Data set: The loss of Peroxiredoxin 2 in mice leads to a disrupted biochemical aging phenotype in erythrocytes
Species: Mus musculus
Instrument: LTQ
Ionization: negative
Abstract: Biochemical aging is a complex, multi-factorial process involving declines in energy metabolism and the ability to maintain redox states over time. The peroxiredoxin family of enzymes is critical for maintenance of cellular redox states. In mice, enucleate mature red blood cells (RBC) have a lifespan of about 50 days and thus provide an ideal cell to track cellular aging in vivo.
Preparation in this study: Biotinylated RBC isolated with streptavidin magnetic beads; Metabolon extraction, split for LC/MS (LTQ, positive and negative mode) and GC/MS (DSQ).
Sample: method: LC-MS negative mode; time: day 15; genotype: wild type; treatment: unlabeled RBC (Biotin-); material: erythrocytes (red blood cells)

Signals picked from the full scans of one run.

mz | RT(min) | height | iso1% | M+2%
120.2 | 5.62 | 9.8e3 | - | -
355.4 | 5.62 | 9.2e3 | - | -
108.0 | 5.62 | 9.1e3 | - | -
118.1 | 5.62 | 8.8e3 | - | -
272.2 | 5.62 | 7.9e3 | - | -
520.5 | 5.62 | 6.2e3 | - | -
370.5 | 5.62 | 5.6e3 | - | -
644.6 | 5.62 | 5.2e3 | - | -
193.2 | 5.62 | 5.1e3 | - | -
584.7 | 5.62 | 4.6e3 | - | -
526.4 | 5.63 | 1.3e4 | - | -
482.4 | 5.63 | 1.2e4 | - | -
211.2 | 5.63 | 1.1e4 | - | -
884.1 | 5.63 | 1.1e4 | - | -
428.2 | 5.63 | 9.8e3 | - | -
483.3 | 5.63 | 9.5e3 | - | -
652.6 | 5.63 | 9.4e3 | - | -
504.4 | 5.63 | 9.2e3 | - | -
590.5 | 5.63 | 8.8e3 | - | -
663.3 | 5.63 | 8.6e3 | - | -
460.2 | 5.63 | 7.6e3 | - | -
413.2 | 5.63 | 7.3e3 | - | -
544.3 | 5.63 | 6.8e3 | - | -
740.6 | 5.63 | 6.1e3 | - | -
100.2 | 5.63 | 6.0e3 | - | -
387.3 | 5.63 | 6.0e3 | - | -
393.6 | 5.63 | 5.9e3 | - | -
487.0 | 5.63 | 5.6e3 | - | -
581.8 | 5.63 | 5.3e3 | - | -
546.4 | 5.63 | 5.3e3 | - | -
541.1 | 5.63 | 3.7e3 | - | -
802.4 | 5.63 | 3.2e3 | - | -
376.4 | 5.63 | 1.2e4 | - | -
442.2 | 5.63 | 1.0e4 | - | -
238.1 | 5.63 | 9.7e3 | - | -
846.5 | 5.63 | 8.9e3 | - | -
659.1 | 5.63 | 7.7e3 | - | -
273.3 | 5.63 | 7.3e3 | - | -
503.3 | 5.63 | 7.0e3 | - | -
512.1 | 5.63 | 6.4e3 | - | -
